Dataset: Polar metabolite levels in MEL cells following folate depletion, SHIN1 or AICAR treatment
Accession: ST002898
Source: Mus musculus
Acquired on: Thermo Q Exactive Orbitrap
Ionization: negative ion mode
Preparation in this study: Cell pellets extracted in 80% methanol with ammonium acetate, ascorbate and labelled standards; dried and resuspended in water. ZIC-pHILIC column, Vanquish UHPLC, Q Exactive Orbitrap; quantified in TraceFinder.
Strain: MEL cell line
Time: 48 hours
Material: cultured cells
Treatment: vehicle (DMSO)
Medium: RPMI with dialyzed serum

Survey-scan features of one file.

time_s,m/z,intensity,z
1079,428.851,1.2e5,-
1079,229.022,1.0e5,-
1080,754.734,8.3e5,1
1080,852.712,6.9e5,1
1080,668.764,5.5e5,-
1080,724.087,4.1e5,-
1080,747.247,3.7e5,2
1080,621.287,3.3e5,2
1080,694.266,3.0e5,2
1080,880.695,3.0e5,-
1080,662.776,2.8e5,-
1080,641.282,2.8e5,-
1080,860.699,2.4e5,1
1080,514.818,2.2e5,-
1080,190.955,2.0e5,-
1080,682.257,1.9e5,-
1080,670.762,1.9e5,-
1080,708.757,1.7e5,-
1080,462.338,1.7e5,2
1080,936.016,1.6e5,-
1080,343.896,1.5e5,-
1080,853.213,1.3e5,2
1080,874.705,1.3e5,-
1082,376.370,7.0e5,-
1082,787.720,5.8e5,1
1082,534.814,5.0e5,-
1082,807.716,4.8e5,-
1082,893.684,4.7e5,-
1082,835.376,3.3e5,-
1082,588.299,3.1e5,2
1082,800.055,3.1e5,-
1082,913.680,3.0e5,-
1082,778.065,2.7e5,-
1082,729.412,2.6e5,-
1082,188.949,2.6e5,-
1082,322.887,2.5e5,-
1082,966.663,2.5e5,-
1082,818.717,2.4e5,-
1082,774.730,1.8e5,-
1082,735.238,1.8e5,-
1082,629.273,1.7e5,-
1082,394.860,1.7e5,-
1082,901.671,1.7e5,-
1083,409.356,9.3e5,-
1083,701.751,8.1e5,1
1083,356.374,5.6e5,-
1083,302.890,4.6e5,-
1083,924.681,2.2e5,-
1083,596.286,2.1e5,2
1083,764.735,2.0e5,-
1083,896.667,1.9e5,-
1083,568.303,1.9e5,-
1083,96.977,1.6e5,-
1083,694.091,1.3e5,-
1083,702.253,1.2e5,-
1083,93.413,9.4e4,-
1083,91.720,8.4e4,-
1085,595.784,1.0e6,1
1085,575.788,9.5e5,1
1085,469.823,7.7e5,1
1085,962.641,6.6e5,1
1085,500.823,5.4e5,-
1085,742.722,4.6e5,1
1085,762.721,4.1e5,-
1085,795.706,4.0e5,-
1085,815.702,3.5e5,-
1085,364.361,2.7e5,-
1085,542.801,2.6e5,-
1085,868.688,1.9e5,-
1085,649.269,1.8e5,-
1085,805.380,1.8e5,-
1085,397.863,1.5e5,-
1085,731.732,1.3e5,-
1085,496.826,1.2e5,-
1085,876.675,9.6e4,-
1086,856.677,1.0e6,1
1086,636.758,7.5e5,1
1086,656.754,7.5e5,1
1086,603.771,7.1e5,1
1086,709.737,6.0e5,1
1086,689.741,5.7e5,1
1086,717.724,3.8e5,-
1086,417.343,3.5e5,-
1086,684.739,3.3e5,-
1086,384.357,2.4e5,-
1086,823.690,2.1e5,-
1086,848.690,1.8e5,-
1086,834.692,1.6e5,-
1086,286.896,1.3e5,-
1086,690.244,1.2e5,-
1086,940.659,1.1e5,-
1086,724.732,1.1e5,-
1087,750.712,9.8e5,1
1087,872.650,8.0e5,-
1087,477.810,6.0e5,1
1087,611.760,5.9e5,-
1087,328.888,5.1e5,-
1087,583.775,5.0e5,1
1087,516.797,4.3e5,-
1087,591.762,4.1e5,-
1087,770.707,3.7e5,1
1087,697.729,3.3e5,1
1087,664.741,3.1e5,1
1087,978.614,3.0e5,-
1087,705.716,2.4e5,1
1087,803.694,2.0e5,1
1087,686.738,1.9e5,-
1087,811.680,1.7e5,-
1087,778.695,1.5e5,-
1087,550.788,1.4e5,-
1087,819.667,8.0e4,-
1089,766.686,6.8e5,1
1089,288.895,5.7e5,-
1089,888.624,4.7e5,-
1089,652.732,3.7e5,1
1089,725.711,2.8e5,1
1089,580.771,2.7e5,-
1089,758.698,2.6e5,-
1089,672.727,2.2e5,1
1089,994.589,2.1e5,-
1089,425.330,2.1e5,-
1089,558.777,1.6e5,-
1089,874.650,1.5e5,-
1089,622.763,1.4e5,-
1089,566.764,1.1e5,-
1089,372.878,9.0e4,-
1090,660.719,1.0e6,1
1090,391.842,8.0e5,1
1090,485.797,5.4e5,1
1090,493.784,3.6e5,1
1090,358.856,3.2e5,-
1090,700.713,2.9e5,-
1090,599.749,2.8e5,1
1090,596.745,2.4e5,-
1090,619.747,2.4e5,-
1090,607.736,2.4e5,-
1090,372.348,2.1e5,-
1090,627.733,1.9e5,1
1090,680.717,1.9e5,-
1090,615.724,1.9e5,-
1090,733.698,1.9e5,-
1090,713.702,1.7e5,-
1090,433.317,1.5e5,-
1090,784.659,1.2e5,-
1090,388.852,1.2e5,-
1090,689.703,1.1e5,-
1090,741.685,9.9e4,-
1092,594.746,8.4e5,-
1092,222.923,8.3e5,-
1092,440.802,7.7e5,1
1092,379.833,6.0e5,1
1092,782.659,4.0e5,-
1092,532.771,4.0e5,-
1092,904.597,2.9e5,-
1092,399.830,2.8e5,-
1092,410.834,2.2e5,-
1092,668.706,2.1e5,1
1092,716.687,1.9e5,-
1092,635.720,1.6e5,-
1092,638.737,1.6e5,-
1092,139.945,1.6e5,-
1092,890.624,1.4e5,-
1092,688.703,1.4e5,-
1092,282.903,1.2e5,-
1092,906.597,1.1e5,-
1092,407.816,1.0e5,-
1092,452.812,9.0e4,-
1093,676.695,6.5e5,1
1093,610.722,5.7e5,-
1093,300.872,4.2e5,-
1093,180.932,4.0e5,-
1093,798.633,3.4e5,-
1093,387.820,2.6e5,1
1093,161.957,2.5e5,-
1093,501.771,2.5e5,1
1093,344.862,2.4e5,-
1093,158.950,1.9e5,-
1093,920.571,1.8e5,-
1093,99.009,1.5e5,-
1093,612.720,1.4e5,-
1093,134.973,1.3e5,-
1093,800.631,1.3e5,-
1093,616.724,1.2e5,-
1093,737.663,1.2e5,-
1093,510.757,9.4e4,-
1093,643.708,8.9e4,1
1093,922.569,8.7e4,-
1094,570.728,9.7e5,1
1094,692.668,4.1e5,1
1094,814.607,2.6e5,-
1094,654.711,1.7e5,-
1094,684.682,1.6e5,1
1094,509.758,1.5e5,-
1094,732.660,1.4e5,-
1094,116.955,1.4e5,-
1094,623.712,1.2e5,1
1094,306.867,1.1e5,-
1094,631.699,1.0e5,-
1094,518.744,1.0e5,-
1094,816.605,1.0e5,-
1094,734.659,1.0e5,-
1094,140.945,9.4e4,-
1094,112.962,9.2e4,-
1094,534.769,8.3e4,-
1096,504.755,1.1e6,-
1096,586.702,7.0e5,-
1096,304.869,5.9e5,-
1096,548.745,4.9e5,-
1096,456.776,3.0e5,-
1096,626.696,2.9e5,-
1096,506.753,2.9e5,-
1096,426.808,2.6e5,-
1096,708.642,2.5e5,1
1096,588.700,2.4e5,-
1096,360.836,2.4e5,-
1096,670.685,1.8e5,-
1096,457.775,1.6e5,-
1096,936.543,1.4e5,-
1096,952.521,1.3e5,-
1096,550.743,1.2e5,-
1096,628.694,1.2e5,-
1096,395.807,1.2e5,-
1096,700.655,9.5e4,-
1096,428.806,9.1e4,-
1097,140.939,8.4e5,-
1097,520.729,5.7e5,-
1097,522.727,2.3e5,-
1097,404.826,2.3e5,-
1097,642.670,1.6e5,-
1097,830.581,1.6e5,-
1097,117.019,1.3e5,-
1097,792.626,1.2e5,-
1097,244.931,1.1e5,-
1097,316.846,1.1e5,-
1097,517.745,1.1e5,-
1097,472.751,1.1e5,-
1097,216.931,1.0e5,-
1097,647.672,8.4e4,1
1097,648.703,8.4e4,-
1099,194.908,5.0e5,-
1099,602.676,4.4e5,1
1099,564.720,4.2e5,-
1099,442.781,3.7e5,-
1099,536.703,2.8e5,-
1099,238.897,2.6e5,-
1099,566.719,1.7e5,-
1099,846.555,1.7e5,-
1099,724.616,1.5e5,-
1099,686.660,1.4e5,-
1099,141.973,1.2e5,-
1099,658.643,1.1e5,-
1099,444.779,1.0e5,-
1099,726.615,1.0e5,-
1099,224.883,9.9e4,-
1099,98.949,9.7e4,-
1099,688.659,9.0e4,-
1099,862.529,8.7e4,-
1100,580.694,2.9e5,-
1100,618.651,2.3e5,-
1100,282.887,2.0e5,-
1100,280.849,1.1e5,-
1100,460.753,1.1e5,-
1100,620.649,1.0e5,-
1100,740.589,9.9e4,-
1100,298.876,9.1e4,-
1100,346.821,8.5e4,-
1102,414.766,1.0e6,1
1102,74.968,3.6e5,-
1102,420.800,3.5e5,-
1102,458.755,3.2e5,-
1102,177.931,1.5e5,-
1102,538.701,1.4e5,-
1102,582.692,1.2e5,-
1102,376.810,1.1e5,-
1102,422.797,1.0e5,-
1102,702.635,9.5e4,-
1102,398.818,9.2e4,-
1102,174.924,8.4e4,-
1103,496.711,6.6e5,1
1103,596.668,1.8e5,-
1103,520.754,1.1e5,-
1103,362.795,8.2e4,-
1103,262.903,8.1e4,-
1103,558.712,8.0e4,-
1105,374.773,9.8e5,1
1105,172.926,4.0e5,-
1105,97.984,1.6e5,-
1105,432.738,1.4e5,-
1105,240.857,1.3e5,-
1105,598.666,1.2e5,-
1105,552.677,1.1e5,-
1105,296.823,8.0e4,-
1106,436.774,3.9e5,1
1106,298.861,2.9e5,-
1106,254.871,2.3e5,-
1106,474.729,2.0e5,-
1106,218.914,1.2e5,-
1106,116.963,1.1e5,-
1106,634.625,1.0e5,-
1106,636.623,8.2e4,-
1107,216.915,8.2e5,-
1107,260.905,3.5e5,-
1107,430.740,3.2e5,-
1107,512.685,1.9e5,-
1107,514.683,9.9e4,-
1107,117.955,9.0e4,-
1107,210.882,8.0e4,-
1116,173.009,3.7e5,1
1116,120.972,2.5e5,-
1116,96.977,1.0e5,-
1122,94.993,4.9e5,-
1128,448.789,1.1e5,1
1130,244.905,3.3e5,-
1130,310.877,1.9e5,-
1130,366.844,1.7e5,-
1130,432.816,1.5e5,-
1140,120.972,2.0e5,-
1145,146.966,4.5e5,-
1148,100.985,1.0e6,-
1148,140.978,1.7e5,-
1149,120.972,2.0e5,-
1149,350.870,1.5e5,-
1149,416.842,1.1e5,-
1149,294.903,8.9e4,-
1151,162.960,3.1e5,-
1151,228.931,3.1e5,-
1151,188.939,2.0e5,-
1151,334.896,1.3e5,-
1151,96.977,9.3e4,-
1151,400.868,8.0e4,-
1167,120.972,2.1e5,-
1167,84.009,1.7e5,-
1169,105.019,1.7e5,1
1169,96.977,8.8e4,-
1176,116.928,2.8e5,-
1176,89.024,1.8e5,-
1184,96.977,7.9e4,-
1185,116.928,2.5e5,-
1196,96.977,1.0e5,-
1197,100.985,5.6e5,-
1205,100.985,5.8e5,-
1205,120.972,2.4e5,-
1205,354.878,8.0e4,-
1212,314.885,1.1e5,-
1214,198.954,8.5e4,-
1215,94.993,7.7e5,-
1215,116.928,3.6e5,-
1215,172.970,3.3e5,-
1215,120.972,2.6e5,-
1215,250.947,2.0e5,-
1215,328.925,1.8e5,1
1215,154.960,1.6e5,-
1215,254.919,1.3e5,-
1215,406.902,9.5e4,1
1215,90.971,9.3e4,-
1220,235.953,1.0e5,-
1221,194.906,6.4e5,-
1221,272.883,1.3e5,-
1221,195.906,9.7e4,-
1223,116.928,3.5e5,-
1223,99.009,1.9e5,-
1227,109.040,2.2e5,-
1227,87.009,1.5e5,-
1227,74.025,1.3e5,-
1229,80.965,1.3e5,-
1230,135.030,7.9e5,-
1230,89.024,5.9e5,-
1230,83.025,3.7e5,-
1230,117.019,2.4e5,-
1230,88.004,1.6e5,-
1230,103.003,1.5e5,-
1230,107.025,8.1e4,-
1232,106.041,2.6e5,-
1235,128.035,1.6e5,-
1236,100.985,9.1e5,-
1236,75.009,6.3e5,-
1236,83.025,3.9e5,-
1236,99.009,3.8e5,-
1236,96.970,1.9e5,-
1236,140.978,1.8e5,-
1236,334.896,1.7e5,-
1236,80.965,1.6e5,-
1236,206.950,1.3e5,-
1236,400.868,1.2e5,-
1236,268.924,8.0e4,-
1238,122.036,1.1e5,-
1245,400.868,1.3e5,-
1247,89.024,3.7e5,-
1250,83.025,3.5e5,-
1251,106.943,2.7e5,-
1254,100.986,2.1e5,-
